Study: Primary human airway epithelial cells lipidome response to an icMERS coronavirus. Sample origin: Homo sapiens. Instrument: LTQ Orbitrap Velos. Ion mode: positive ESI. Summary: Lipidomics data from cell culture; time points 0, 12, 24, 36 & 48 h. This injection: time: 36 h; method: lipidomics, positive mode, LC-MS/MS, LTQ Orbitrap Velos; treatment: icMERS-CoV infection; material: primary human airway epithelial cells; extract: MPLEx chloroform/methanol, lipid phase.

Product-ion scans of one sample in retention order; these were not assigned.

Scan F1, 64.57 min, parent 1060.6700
406.271 <48>
431.017 <18>
434.481 <70>
446.275 <21>
483.421 <26>
626.722 <19>
752.733 <23>
965.472 <23>
1002.012 <18>
1042.934 <100>

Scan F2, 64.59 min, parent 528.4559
206.136 <9>
262.222 <5>
386.458 <2>
436.476 <100>
437.457 <31>
438.413 <2>
510.410 <4>
511.458 <3>

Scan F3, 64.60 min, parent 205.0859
107.085 <49>
109.101 <50>
116.103 <44>
117.930 <40>
121.101 <67>
130.123 <72>
135.117 <100>
138.948 <42>
149.133 <60>
203.086 <58>

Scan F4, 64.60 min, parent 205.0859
130.155 <18>
133.134 <4>
146.100 <4>
147.077 <12>
149.109 <100>
163.145 <17>
164.102 <16>
177.125 <20>
187.155 <8>
188.217 <5>

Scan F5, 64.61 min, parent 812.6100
184.053 <100>
207.970 <13>
391.348 <16>
392.362 <13>
605.674 <17>
627.653 <13>
671.765 <24>
725.629 <24>
753.671 <36>
794.732 <17>

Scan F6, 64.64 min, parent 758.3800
184.087 <34>
281.078 <6>
364.313 <66>
367.392 <29>
390.367 <10>
392.356 <100>
395.431 <22>
420.389 <13>
503.189 <9>
740.706 <36>

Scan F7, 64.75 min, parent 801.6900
184.054 <100>
184.999 <4>
659.886 <3>
660.714 <24>
741.926 <1>
783.760 <23>

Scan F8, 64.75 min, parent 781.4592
390.339 <87>
391.300 <100>
392.453 <34>
414.325 <12>
656.739 <25>
721.597 <39>
722.613 <47>
737.698 <75>
738.692 <74>
763.742 <46>

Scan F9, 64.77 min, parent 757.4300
184.181 <24>
365.423 <25>
390.341 <64>
391.451 <60>
392.434 <64>
393.446 <60>
419.445 <24>
739.128 <27>
739.904 <100>
740.596 <39>

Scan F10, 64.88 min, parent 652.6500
267.288 <9>
268.263 <7>
284.295 <11>
285.299 <19>
286.281 <7>
286.298 <8>
297.279 <7>
311.295 <7>
634.642 <100>
652.653 <96>

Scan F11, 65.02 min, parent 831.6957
184.025 <100>
184.880 <4>
646.771 <6>
688.883 <4>
689.723 <4>
690.713 <28>
691.644 <1>
771.943 <2>
772.820 <2>
813.813 <35>

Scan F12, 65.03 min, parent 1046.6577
353.299 <31>
483.386 <36>
496.710 <58>
533.462 <32>
550.732 <77>
561.425 <38>
587.482 <42>
665.475 <48>
795.615 <59>
873.668 <100>

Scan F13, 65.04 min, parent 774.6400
184.089 <100>
185.071 <2>
339.337 <2>
365.399 <2>
378.352 <2>
393.471 <3>
632.815 <3>
633.730 <65>
756.801 <10>
757.688 <2>

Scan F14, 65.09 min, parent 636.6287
95.085 <4>
109.102 <4>
264.268 <9>
266.286 <11>
281.248 <17>
284.295 <14>
337.309 <8>
370.369 <5>
618.615 <17>
636.624 <100>

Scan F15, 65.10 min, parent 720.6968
184.025 <82>
579.707 <49>
605.619 <22>
644.776 <23>
662.741 <46>
684.881 <9>
685.807 <16>
702.128 <16>
702.795 <100>
703.707 <33>

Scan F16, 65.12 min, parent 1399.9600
548.619 <37>
577.598 <38>
821.724 <35>
823.588 <84>
824.547 <68>
825.496 <39>
850.645 <33>
851.566 <78>
852.573 <100>
853.672 <39>

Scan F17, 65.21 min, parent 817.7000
184.017 <100>
185.007 <17>
185.964 <5>
631.624 <3>
632.668 <33>
676.804 <2>
799.833 <25>

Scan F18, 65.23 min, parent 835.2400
149.045 <79>
184.073 <93>
221.085 <60>
299.062 <79>
300.062 <50>
301.059 <44>
355.070 <89>
356.071 <100>
357.068 <94>
358.068 <46>

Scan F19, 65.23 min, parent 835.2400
281.077 <26>
282.050 <21>
355.119 <88>
356.121 <93>
357.117 <100>
358.096 <57>
505.174 <18>
506.244 <20>
776.713 <88>
818.154 <23>

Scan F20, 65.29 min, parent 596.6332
296.339 <21>
300.307 <28>
312.336 <75>
324.388 <22>
328.362 <30>
340.381 <84>
550.647 <20>
577.820 <13>
578.709 <100>
579.684 <29>

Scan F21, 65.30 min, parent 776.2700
149.045 <12>
184.074 <100>
185.077 <13>
221.085 <13>
223.081 <10>
225.043 <13>
227.039 <8>
239.095 <11>
241.092 <7>
301.059 <7>

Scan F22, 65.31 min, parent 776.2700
184.095 <76>
221.076 <39>
223.121 <53>
295.114 <38>
296.167 <39>
297.130 <53>
369.256 <30>
371.198 <67>
373.271 <29>
759.230 <100>

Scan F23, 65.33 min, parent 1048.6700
420.318 <9>
446.245 <40>
448.299 <8>
496.676 <58>
497.604 <11>
552.758 <100>
553.707 <16>
666.530 <10>
875.734 <13>
1031.104 <11>

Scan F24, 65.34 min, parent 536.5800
281.091 <16>
503.176 <26>
519.180 <100>

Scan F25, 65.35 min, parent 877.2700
735.823 <45>
736.841 <33>
800.623 <26>
816.816 <24>
817.834 <52>
818.729 <43>
833.742 <100>
834.714 <60>
858.800 <23>
859.918 <76>

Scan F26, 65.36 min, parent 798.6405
184.037 <36>
339.370 <4>
390.324 <100>
392.309 <6>
404.386 <8>
409.418 <30>
460.358 <26>
657.715 <96>
739.662 <19>
780.875 <32>

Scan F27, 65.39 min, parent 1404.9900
533.552 <24>
597.611 <17>
602.426 <20>
969.047 <29>
974.173 <21>
1095.733 <23>
1259.154 <30>
1263.656 <18>
1357.198 <23>
1387.301 <100>

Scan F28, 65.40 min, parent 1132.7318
494.381 <33>
504.411 <70>
522.366 <37>
544.310 <49>
546.330 <73>
572.548 <47>
628.711 <100>
646.738 <96>
970.831 <44>
1115.175 <94>

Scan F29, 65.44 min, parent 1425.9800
823.722 <32>
849.609 <44>
850.704 <68>
851.690 <100>
852.681 <49>
853.785 <23>
865.676 <48>
877.643 <27>
878.816 <24>
879.678 <33>

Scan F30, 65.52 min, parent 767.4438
339.996 <19>
375.431 <34>
393.388 <100>
625.675 <8>
707.705 <8>
723.598 <12>
724.629 <9>
748.716 <7>
749.914 <28>
750.563 <26>
